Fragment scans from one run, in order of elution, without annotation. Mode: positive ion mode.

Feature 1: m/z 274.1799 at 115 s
{"mz_array": [72.086, 115.093, 129.108, 132.108, 158.935, 198.935, 203.143, 216.945, 230.938, 234.956, 235.948, 236.955, 252.965, 257.976], "intensity_array": [21, 28, 76, 33, 23, 93, 20, 156, 36, 999, 35, 27, 175, 19]}

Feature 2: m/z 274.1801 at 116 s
{"mz_array": [70.072, 72.087, 84.088, 84.967, 115.091, 120.084, 129.107, 132.108, 136.082, 173.095, 174.905, 192.915, 198.935, 216.947, 234.956, 235.954, 248.945, 252.966, 257.969, 269.923], "intensity_array": [26, 35, 29, 21, 27, 22, 80, 67, 21, 20, 24, 24, 115, 145, 999, 58, 37, 269, 20, 23]}

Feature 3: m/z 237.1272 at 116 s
{"mz_array": [84.085, 120.086, 124.995, 132.083, 168.932, 169.935, 170.938, 174.987, 183.916, 186.940, 198.935, 201.925, 203.942, 204.947, 213.926, 216.945, 217.943, 234.956, 235.147], "intensity_array": [76, 196, 34, 33, 35, 62, 33, 46, 57, 32, 151, 66, 48, 36, 45, 185, 35, 999, 71]}

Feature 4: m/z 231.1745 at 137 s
{"mz_array": [69.078, 70.072, 72.087, 84.085, 84.966, 86.102, 112.082, 116.076, 117.078, 132.107, 142.024, 156.982, 194.917, 200.957, 209.957], "intensity_array": [46, 215, 999, 67, 52, 621, 35, 435, 50, 104, 35, 34, 38, 36, 40]}

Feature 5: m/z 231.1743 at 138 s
{"mz_array": [69.075, 70.071, 72.087, 73.087, 84.088, 84.965, 85.046, 86.102, 116.076, 130.090, 132.106, 141.106, 176.946, 185.081, 200.951, 212.924, 216.940], "intensity_array": [37, 133, 999, 37, 52, 31, 30, 575, 540, 34, 95, 40, 35, 28, 30, 30, 29]}

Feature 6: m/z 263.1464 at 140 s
{"mz_array": [70.074, 84.050, 84.085, 86.102, 104.057, 107.053, 110.076, 116.062, 120.085, 122.075, 129.111, 130.072, 132.087, 133.037, 142.071, 144.086, 146.063, 150.063, 156.082, 159.094, 170.065, 171.069, 182.062, 187.085, 188.075, 197.041, 216.946, 234.956, 244.940, 252.966], "intensity_array": [63, 87, 58, 925, 101, 64, 187, 54, 104, 52, 54, 101, 131, 131, 206, 135, 129, 155, 61, 206, 999, 66, 66, 60, 183, 61, 89, 369, 295, 102]}

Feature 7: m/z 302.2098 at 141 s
{"mz_array": [70.072, 72.088, 74.067, 82.072, 84.087, 86.103, 87.106, 100.082, 101.075, 110.075, 126.096, 129.111, 130.091, 132.107, 136.079, 142.091, 145.101, 146.084, 152.074, 152.112, 156.078, 158.123, 187.116, 194.912, 199.111, 212.922, 227.111, 230.933, 233.152, 237.882, 245.130, 248.946, 257.171, 259.170, 263.909, 266.952], "intensity_array": [89, 161, 153, 92, 217, 433, 80, 999, 87, 144, 60, 77, 66, 215, 70, 65, 231, 170, 69, 62, 57, 67, 131, 63, 65, 65, 61, 108, 95, 54, 102, 136, 74, 82, 251, 60]}

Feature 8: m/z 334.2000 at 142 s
{"mz_array": [70.070, 74.067, 84.051, 86.102, 102.061, 103.062, 107.054, 110.076, 112.081, 120.084, 129.105, 130.091, 131.094, 132.106, 133.108, 136.081, 141.070, 155.083, 156.077, 157.103, 159.081, 169.136, 173.096, 175.112, 185.095, 185.169, 187.148, 197.132, 203.109, 215.144, 232.112, 233.153, 243.137, 272.168, 291.015, 294.922], "intensity_array": [37, 90, 166, 217, 421, 39, 91, 65, 156, 65, 62, 999, 41, 360, 45, 55, 46, 160, 39, 172, 53, 53, 278, 426, 50, 53, 60, 98, 61, 66, 53, 154, 98, 58, 51, 59]}

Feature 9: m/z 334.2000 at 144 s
{"mz_array": [72.086, 74.067, 84.051, 84.087, 86.103, 102.061, 107.056, 108.056, 110.067, 112.081, 120.086, 129.106, 130.091, 131.090, 132.107, 136.080, 155.086, 157.102, 159.081, 162.059, 169.134, 173.097, 175.111, 185.096, 187.147, 197.131, 201.091, 203.105, 215.146, 232.111, 233.154, 243.136, 272.162, 291.010, 294.920, 312.929], "intensity_array": [26, 97, 148, 32, 175, 310, 84, 31, 44, 128, 46, 33, 999, 49, 288, 57, 101, 57, 43, 31, 38, 215, 265, 58, 110, 87, 53, 45, 48, 39, 131, 72, 76, 43, 50, 28]}

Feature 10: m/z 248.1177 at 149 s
{"mz_array": [84.053, 84.085, 86.103, 107.054, 110.077, 129.075, 129.110, 130.069, 144.087, 146.064, 151.050, 156.086, 157.090, 170.067, 175.127, 182.068, 184.078, 185.074, 188.097, 189.104, 190.113, 202.078, 203.083, 204.096, 214.076, 215.051, 215.084, 216.088, 217.100, 218.106, 220.109, 228.075, 230.067, 230.107, 231.112, 248.117], "intensity_array": [21, 34, 24, 75, 70, 57, 33, 30, 24, 62, 25, 174, 23, 23, 27, 42, 23, 20, 30, 90, 21, 382, 93, 20, 150, 22, 629, 127, 371, 95, 19, 24, 22, 676, 36, 999]}

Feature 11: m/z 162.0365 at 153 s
{"mz_array": [89.043, 90.046, 91.060, 104.057, 105.049, 106.070, 107.054, 114.035, 116.055, 117.059, 127.024, 128.027, 129.047, 133.057, 134.065, 137.036, 143.044, 144.049, 145.055, 146.065, 154.045], "intensity_array": [192, 36, 67, 35, 75, 59, 89, 34, 999, 82, 46, 36, 37, 81, 300, 56, 122, 484, 37, 49, 34]}

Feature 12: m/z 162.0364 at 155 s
{"mz_array": [63.031, 79.060, 89.045, 90.045, 91.060, 95.055, 104.054, 105.051, 106.071, 107.055, 110.017, 115.046, 116.013, 116.054, 117.040, 117.061, 119.022, 119.055, 126.038, 128.028, 128.055, 132.049, 133.057, 134.065, 135.042, 135.068, 139.038, 143.041, 144.049, 145.055, 146.064, 148.012, 148.043, 154.042, 160.046], "intensity_array": [15, 39, 365, 28, 41, 16, 12, 50, 61, 126, 23, 33, 16, 999, 34, 108, 12, 14, 22, 51, 11, 22, 107, 315, 12, 43, 14, 53, 709, 76, 46, 15, 42, 19, 17]}

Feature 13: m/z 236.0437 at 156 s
{"mz_array": [70.072, 89.045, 107.053, 116.054, 117.060, 120.087, 134.065, 136.080, 144.050, 145.057, 146.064, 148.045, 152.078, 162.060, 163.062, 164.075, 172.013, 174.028, 184.013, 190.024, 192.039, 193.045, 200.007, 202.020, 208.032, 208.064, 210.048, 216.941, 217.994, 218.016, 220.033, 221.036, 226.042, 228.025, 228.057, 233.986], "intensity_array": [19, 15, 16, 62, 27, 23, 120, 31, 137, 26, 59, 28, 16, 999, 110, 75, 16, 60, 20, 27, 90, 15, 47, 93, 62, 36, 135, 19, 21, 47, 142, 24, 17, 29, 87, 36]}

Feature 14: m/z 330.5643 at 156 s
{"mz_array": [116.054, 134.065, 144.049, 162.060, 163.063, 164.072, 174.027, 192.038, 200.005, 202.022, 208.064, 209.068, 210.048, 218.016, 220.032, 221.035, 228.058, 236.029, 238.042, 239.045, 246.011, 254.037, 256.053, 257.057, 264.022, 265.025, 282.032, 283.035, 300.042], "intensity_array": [14, 33, 41, 999, 106, 17, 20, 37, 12, 59, 164, 17, 62, 25, 97, 10, 54, 36, 141, 17, 67, 84, 126, 12, 189, 15, 402, 44, 75]}

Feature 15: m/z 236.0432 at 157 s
{"mz_array": [84.086, 91.060, 116.055, 120.087, 122.065, 134.064, 136.082, 144.049, 145.055, 146.064, 148.043, 162.060, 163.063, 164.073, 172.013, 174.028, 181.994, 184.012, 190.022, 192.001, 192.037, 200.003, 202.023, 205.995, 208.033, 208.062, 209.034, 210.046, 211.045, 218.016, 220.033, 221.035, 228.021, 228.059, 229.059, 233.991], "intensity_array": [14, 15, 84, 26, 16, 113, 14, 151, 19, 63, 22, 999, 87, 64, 14, 55, 17, 22, 15, 19, 92, 33, 80, 19, 43, 31, 14, 132, 15, 65, 134, 14, 20, 80, 15, 46]}

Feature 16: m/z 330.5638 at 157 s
{"mz_array": [116.054, 130.092, 134.065, 144.049, 148.044, 162.060, 163.063, 164.073, 174.026, 190.053, 192.037, 200.005, 202.022, 208.065, 209.068, 210.048, 218.017, 220.032, 221.036, 228.058, 236.028, 238.043, 239.045, 246.011, 254.037, 256.052, 257.055, 264.022, 265.024, 268.196, 282.032, 283.035, 300.042], "intensity_array": [15, 10, 42, 45, 15, 999, 97, 19, 15, 14, 36, 16, 76, 149, 15, 70, 20, 102, 11, 51, 49, 130, 13, 66, 74, 145, 14, 198, 16, 12, 411, 47, 80]}

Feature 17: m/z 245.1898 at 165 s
{"mz_array": [69.076, 84.085, 86.102, 87.105, 110.077, 116.055, 120.086, 130.071, 130.091, 132.107, 134.066, 136.081, 144.050, 146.065, 148.044, 162.060, 163.062, 164.074, 174.026, 183.026, 190.022, 192.038, 193.036, 200.006, 202.023, 208.032, 208.062, 209.040, 210.048, 211.054, 218.019, 220.031, 226.042, 228.058, 236.024, 238.041], "intensity_array": [56, 71, 787, 26, 26, 62, 19, 14, 27, 17, 91, 26, 116, 34, 14, 999, 52, 39, 57, 18, 26, 76, 14, 30, 103, 63, 16, 18, 236, 13, 55, 151, 40, 107, 75, 192]}

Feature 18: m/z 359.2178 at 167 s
{"mz_array": [70.072, 84.049, 84.087, 86.103, 101.078, 102.059, 110.077, 116.076, 120.085, 129.072, 129.107, 130.093, 136.083, 141.107, 143.124, 147.116, 152.111, 156.084, 157.138, 159.080, 162.061, 169.139, 171.118, 173.133, 189.091, 196.148, 197.133, 199.184, 200.134, 209.105, 214.160, 229.158, 242.153, 260.200, 282.029, 301.213], "intensity_array": [299, 149, 405, 999, 109, 124, 355, 106, 113, 209, 652, 353, 146, 92, 269, 142, 119, 138, 170, 105, 364, 130, 92, 89, 110, 458, 411, 205, 155, 98, 181, 185, 101, 96, 150, 145]}

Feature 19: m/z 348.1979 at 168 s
{"mz_array": [70.072, 72.087, 84.087, 86.102, 102.061, 104.058, 110.077, 120.086, 127.093, 129.108, 130.053, 130.093, 133.037, 136.081, 146.065, 147.118, 150.063, 156.084, 159.094, 162.060, 169.140, 171.154, 199.150, 199.184, 215.141, 233.154, 244.169, 249.128, 282.005, 282.029, 284.023, 300.015, 302.035, 328.009, 329.117, 346.022], "intensity_array": [112, 847, 205, 998, 79, 160, 352, 124, 82, 270, 79, 136, 151, 243, 187, 123, 361, 117, 114, 264, 117, 999, 97, 175, 100, 99, 114, 197, 182, 105, 94, 362, 91, 357, 142, 104]}

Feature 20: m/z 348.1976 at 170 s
{"mz_array": [72.087, 84.087, 86.102, 104.058, 110.077, 115.057, 116.074, 120.087, 128.112, 129.106, 130.091, 133.038, 136.080, 141.105, 146.065, 150.063, 156.079, 159.096, 162.058, 170.066, 170.084, 171.153, 173.133, 174.132, 199.186, 201.128, 202.111, 209.105, 215.142, 238.040, 282.004, 300.012, 302.030, 303.177, 328.007, 329.118], "intensity_array": [352, 120, 713, 124, 245, 76, 71, 196, 118, 167, 179, 129, 226, 94, 135, 227, 90, 99, 154, 67, 67, 419, 999, 73, 87, 94, 115, 77, 177, 68, 107, 110, 97, 73, 176, 83]}

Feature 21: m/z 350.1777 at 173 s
{"mz_array": [72.088, 84.050, 84.087, 86.102, 102.060, 110.078, 116.076, 120.085, 123.051, 128.112, 129.108, 130.091, 132.051, 136.081, 143.122, 144.085, 146.068, 147.119, 150.065, 155.086, 159.118, 162.058, 165.060, 169.139, 173.133, 182.084, 193.100, 201.127, 204.140, 244.111, 244.165, 248.146, 303.188, 330.120, 331.131, 348.133], "intensity_array": [115, 197, 332, 999, 108, 311, 93, 226, 157, 240, 325, 142, 200, 595, 425, 107, 101, 187, 236, 112, 231, 171, 201, 101, 973, 204, 115, 111, 98, 119, 132, 220, 132, 229, 97, 220]}

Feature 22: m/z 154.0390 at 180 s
{"mz_array": [56.974, 75.031, 91.060, 95.055, 105.049, 116.058, 117.063, 128.055, 129.050, 130.069, 132.051, 144.048, 145.059, 146.065], "intensity_array": [29, 35, 42, 31, 30, 55, 83, 999, 125, 52, 33, 36, 80, 713]}

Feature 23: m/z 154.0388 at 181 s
{"mz_array": [105.049, 116.054, 117.062, 128.055, 129.054, 130.046, 130.070, 132.050, 144.047, 145.057, 146.065], "intensity_array": [83, 48, 110, 999, 225, 43, 84, 87, 71, 143, 844]}

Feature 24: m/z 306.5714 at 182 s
{"mz_array": [72.088, 84.086, 86.103, 110.076, 118.069, 120.086, 128.056, 129.107, 130.070, 130.091, 132.086, 144.086, 146.065, 147.069, 159.097, 160.098, 162.062, 170.065, 174.059, 184.010, 186.027, 188.075, 189.077, 192.070, 202.021, 204.037, 220.033, 221.037, 222.048, 230.015, 238.044, 240.058, 248.026, 266.037, 267.039, 284.048], "intensity_array": [31, 42, 35, 30, 40, 27, 79, 71, 40, 22, 65, 99, 999, 144, 165, 27, 23, 43, 26, 46, 71, 218, 26, 129, 102, 46, 155, 25, 65, 63, 232, 103, 164, 331, 35, 52]}

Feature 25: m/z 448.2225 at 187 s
{"mz_array": [70.071, 72.085, 84.050, 86.103, 104.058, 110.075, 120.085, 129.072, 129.107, 130.092, 136.081, 141.070, 146.066, 147.118, 156.083, 157.140, 159.097, 159.117, 162.059, 163.061, 166.091, 169.066, 171.081, 173.133, 186.092, 187.114, 187.148, 189.093, 201.126, 217.084, 217.139, 229.122, 263.144, 264.146, 301.121, 343.129], "intensity_array": [173, 70, 63, 279, 57, 72, 171, 52, 146, 52, 164, 177, 87, 73, 56, 51, 81, 58, 999, 99, 86, 90, 57, 234, 65, 69, 91, 90, 169, 80, 53, 89, 752, 134, 89, 92]}

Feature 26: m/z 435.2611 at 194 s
{"mz_array": [70.072, 72.087, 84.087, 86.102, 110.076, 120.086, 129.107, 130.091, 136.080, 141.107, 147.118, 169.102, 173.133, 177.059, 178.063, 183.119, 185.169, 186.129, 186.172, 197.131, 199.112, 204.138, 213.163, 215.142, 227.107, 228.112, 283.144, 284.130, 301.155, 303.115, 318.181, 329.186, 329.687, 340.189, 414.237, 431.266], "intensity_array": [273, 263, 293, 999, 133, 211, 434, 163, 99, 109, 284, 102, 138, 327, 214, 104, 841, 110, 162, 149, 801, 687, 129, 279, 830, 110, 138, 101, 295, 95, 406, 376, 115, 164, 99, 267]}

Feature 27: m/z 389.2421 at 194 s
{"mz_array": [70.072, 72.087, 84.051, 84.088, 86.102, 87.060, 102.060, 110.077, 120.086, 121.071, 128.112, 129.107, 130.092, 132.105, 136.081, 143.123, 147.117, 157.136, 164.075, 171.120, 173.133, 174.137, 188.078, 189.127, 197.133, 199.186, 201.128, 215.144, 220.997, 229.158, 233.100, 239.004, 243.137, 247.115, 319.141, 387.162], "intensity_array": [52, 35, 55, 68, 532, 37, 48, 66, 116, 33, 50, 283, 32, 40, 152, 55, 37, 42, 57, 31, 999, 105, 42, 152, 88, 56, 150, 47, 34, 51, 37, 62, 37, 87, 54, 32]}

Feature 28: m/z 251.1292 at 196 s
{"mz_array": [84.086, 86.103, 91.059, 107.054, 110.076, 120.086, 129.108, 133.001, 137.113, 151.012, 161.030, 161.061, 169.023, 177.029, 177.099, 179.041, 187.012, 187.039, 195.038, 197.051, 205.023, 206.026, 209.044, 211.041, 213.046, 215.065, 220.036, 221.038, 223.033, 224.033, 231.060, 234.956, 236.042, 241.042, 242.045, 251.128], "intensity_array": [216, 66, 77, 75, 78, 133, 95, 78, 99, 72, 53, 57, 93, 155, 60, 116, 215, 132, 93, 99, 400, 63, 230, 106, 130, 98, 60, 62, 999, 96, 84, 280, 75, 764, 66, 95]}

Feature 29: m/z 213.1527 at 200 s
{"mz_array": [67.061, 77.046, 79.061, 81.076, 83.054, 84.087, 84.966, 91.059, 92.066, 93.076, 94.077, 95.055, 95.091, 97.070, 105.050, 105.076, 107.055, 107.091, 109.070, 111.088, 119.091, 121.070, 123.051, 125.065, 131.091, 133.106, 134.111, 135.122, 136.125, 139.079, 149.137, 151.117, 159.121, 177.132], "intensity_array": [11, 12, 129, 30, 36, 16, 22, 86, 14, 290, 15, 23, 22, 43, 69, 53, 22, 207, 20, 15, 12, 24, 12, 18, 27, 100, 17, 999, 75, 29, 47, 28, 21, 22]}

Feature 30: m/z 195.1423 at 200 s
{"mz_array": [67.062, 79.059, 81.074, 83.054, 91.058, 93.076, 95.053, 97.069, 103.063, 105.050, 105.076, 107.054, 107.091, 129.057, 133.108, 135.049, 135.084, 135.122, 136.127, 146.064, 147.067, 149.139, 174.991], "intensity_array": [38, 198, 61, 54, 97, 319, 69, 52, 45, 78, 134, 40, 243, 38, 101, 79, 34, 999, 127, 68, 39, 33, 34]}

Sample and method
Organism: Mus musculus
Instrument: impact
Study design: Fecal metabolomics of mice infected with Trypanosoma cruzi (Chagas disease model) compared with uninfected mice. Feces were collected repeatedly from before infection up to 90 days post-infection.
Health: Chagas disease (infected)
Extract: 50% methanol
Latitude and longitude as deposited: 32.84 N, 117.26 W
Infection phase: post
Treatment: Trypanosoma cruzi infection (CL+Luc)
Time: day 64 post-infection
Method: LC-MS C18 positive ESI, maXis Impact
Material: feces
MassIVE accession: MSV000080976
